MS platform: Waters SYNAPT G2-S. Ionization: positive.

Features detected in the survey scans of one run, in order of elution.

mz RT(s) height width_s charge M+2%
325.211 18 5.4e2 41 - -
828.647 18 3.7e2 29 - -
497.595 23 4.5e2 45 - -
836.248 27 9.7e2 33 - -
789.636 27 8.0e2 49 - -
638.602 27 5.5e2 32 - -
156.150 27 3.4e2 49 - -
707.120 32 1.2e3 37 - -
731.137 32 1.0e3 49 - -
520.332 35 5.9e2 45 - -
775.621 35 5.0e2 44 - -
354.283 35 3.7e2 42 - -
846.680 35 3.4e2 29 - -
706.132 39 1.3e3 20 - -
349.183 39 8.4e2 41 - -
505.104 39 7.7e2 37 - -
334.693 39 3.8e2 37 - -
225.160 39 3.4e2 29 - -
707.459 39 3.2e2 32 - -
215.846 39 3.2e2 24 - -
705.505 43 5.3e2 25 - -
376.358 43 4.6e2 29 - -
719.517 43 3.8e2 29 - -
801.631 47 8.2e2 41 - -
335.121 47 5.8e2 49 - -
760.567 47 5.6e2 33 - -
313.319 47 5.2e2 32 - -
244.786 47 4.8e2 32 - -
102.968 47 3.3e2 52 - -
845.712 52 6.5e2 49 - -
745.545 52 4.9e2 36 - -
256.264 52 4.8e2 20 - -
473.355 52 4.7e2 24 - -
348.155 52 4.5e2 29 - -
241.235 55 5.2e2 54 - -
782.159 55 4.8e2 29 - -
547.356 55 4.4e2 41 - -
750.566 55 4.4e2 29 - -
250.189 55 4.3e2 32 - -
820.728 55 3.8e2 24 - -
709.416 55 3.0e2 32 - -
283.047 60 7.5e2 196 - -
318.279 60 4.4e2 49 - -
343.072 64 5.1e2 32 - -
774.581 64 3.8e2 24 - -
509.356 67 5.9e2 61 - -
320.294 67 4.2e2 20 - -
335.125 76 1.3e3 49 - -
437.204 76 1.2e3 36 - -
787.606 76 6.9e2 41 - -
483.218 76 5.7e2 32 - -
281.100 81 1.4e3 41 - -
479.275 81 1.2e3 41 - -
635.415 81 1.1e3 21 - -
118.065 81 9.9e2 33 - -
415.280 81 7.1e2 49 - -
631.111 81 7.0e2 70 - -
429.294 81 6.8e2 33 - -
176.107 81 6.3e2 196 - -
500.153 81 5.0e2 37 - -
556.438 84 1.3e3 34 - -
649.425 84 1.2e3 25 - -
635.402 84 1.1e3 46 - -
693.458 84 8.6e2 29 - -
737.487 84 8.3e2 37 - -
561.364 84 4.4e2 41 - -
330.300 89 1.1e3 25 - -
844.683 89 9.1e2 20 - -
256.262 89 6.6e2 17 - -
783.145 89 4.5e2 66 - -
210.185 93 7.0e2 46 - -
401.260 93 4.9e2 70 - -
283.263 96 1.3e3 16 - -
413.264 96 1.3e3 247 - -
312.361 96 1.0e3 37 - -
453.202 96 9.2e2 46 - -
347.312 96 7.0e2 66 - -
509.355 96 6.7e2 49 - -
399.241 96 6.5e2 29 - -
237.159 96 6.2e2 58 - -
773.573 96 3.9e2 29 - -
818.665 101 7.0e2 20 - -
393.297 101 5.2e2 36 - -
537.485 101 4.8e2 58 - -
225.195 101 4.7e2 99 - -
409.275 105 1.2e3 51 - -
787.592 105 9.5e2 32 - -
693.180 105 5.6e2 41 - -
233.163 105 4.9e2 37 - -
796.734 105 4.3e2 61 - -
822.754 105 3.8e2 24 - -
760.577 110 1.4e3 20 - -
709.445 110 9.9e2 32 - -
250.191 110 9.5e2 20 - -
759.571 110 9.3e2 29 - -
240.985 110 5.3e2 49 - -
480.274 113 1.3e3 29 - -
190.143 113 1.1e3 37 - -
294.929 113 1.1e3 20 - -
224.129 113 1.1e3 42 - -
170.165 113 1.1e3 69 - -
290.207 113 7.5e2 172 - -
164.127 113 7.3e2 57 - -
100.076 113 6.7e2 37 - -
262.981 113 6.6e2 17 - -
188.175 113 6.5e2 41 - -
790.637 113 5.7e2 54 - -
126.022 113 5.6e2 61 - -
129.139 113 5.5e2 25 - -
746.566 113 4.8e2 34 - -
262.179 113 4.8e2 62 - -
844.673 118 9.8e2 29 - -
485.355 118 6.2e2 37 - -
120.102 118 5.1e2 29 - -
839.639 118 4.2e2 20 - -
112.112 118 3.5e2 33 - -
846.707 122 6.9e2 69 - -
801.637 122 6.6e2 36 - -
829.666 125 1.2e3 49 1 60
815.634 125 6.0e2 29 - -
839.621 125 5.9e2 83 - -
835.594 125 5.9e2 45 - -
732.137 125 5.1e2 46 - -
848.764 125 4.1e2 110 - -
760.589 125 3.4e2 34 - -
841.678 130 8.6e2 37 - -
179.035 130 5.8e2 66 - -
393.084 130 5.3e2 50 - -
575.499 130 3.3e2 32 - -
844.693 133 8.8e2 29 - -
247.186 133 7.7e2 37 - -
401.264 133 7.1e2 66 - -
842.652 133 4.6e2 44 - -
764.216 133 3.5e2 20 - -
430.388 138 1.3e3 41 - -
803.644 138 1.0e3 111 - -
789.626 138 9.1e2 122 - -
702.415 138 8.0e2 37 - -
813.632 138 8.0e2 90 - -
381.111 138 6.3e2 45 - -
788.619 138 5.3e2 29 - -
640.585 138 4.9e2 36 - -
837.602 138 4.8e2 42 1 -
820.734 138 4.6e2 42 - -
703.496 138 4.2e2 17 - -
209.010 138 4.2e2 70 - -
809.562 138 3.4e2 29 - -
400.251 138 3.2e2 32 - -
322.210 142 1.4e3 57 - -
462.263 142 1.3e3 20 1 -
844.680 142 9.9e2 24 - -
803.652 142 8.9e2 40 - -
600.465 142 4.0e2 66 - -
832.684 147 7.4e2 42 - -
607.393 147 5.7e2 45 - -
144.927 147 5.3e2 163 - -
702.400 147 4.9e2 40 - -
428.372 147 4.9e2 86 - -
398.237 147 4.2e2 20 - -
552.633 147 4.1e2 17 - -
322.135 147 4.0e2 24 - -
561.378 147 3.5e2 44 - -
523.598 150 5.6e2 24 - -
125.107 150 5.6e2 118 - -
775.613 150 5.2e2 86 - -
371.222 150 4.3e2 41 - -
367.155 150 4.2e2 25 - -
274.169 150 3.7e2 45 - -
760.569 150 3.6e2 49 - -
787.617 154 1.0e3 57 - -
789.637 154 9.8e2 50 - -
209.163 154 8.6e2 33 - -
153.138 154 7.5e2 90 - -
371.064 154 6.5e2 52 - -
405.223 154 5.8e2 163 - -
158.154 154 5.5e2 82 - -
213.846 154 5.3e2 57 - -
320.293 154 5.1e2 62 - -
539.160 154 4.6e2 168 - -
732.537 154 4.4e2 52 - -
500.155 154 3.7e2 37 - -
358.066 154 3.2e2 32 - -
170.135 154 3.0e2 37 - -
751.561 159 1.2e3 62 - -
316.212 159 9.0e2 24 - -
836.248 159 7.9e2 37 - -
402.361 159 7.4e2 50 - -
786.591 159 6.5e2 119 - -
454.214 159 4.2e2 37 - -
459.274 159 4.2e2 29 - -
359.241 159 4.1e2 54 - -
240.866 159 3.8e2 118 - -
389.396 159 3.7e2 24 - -
298.345 159 3.7e2 45 - -
533.340 162 6.9e2 83 - -
813.599 162 6.0e2 115 - -
665.427 162 4.5e2 49 - -
389.191 162 4.4e2 90 - -
829.658 167 1.2e3 57 - -
668.612 167 8.5e2 144 - -
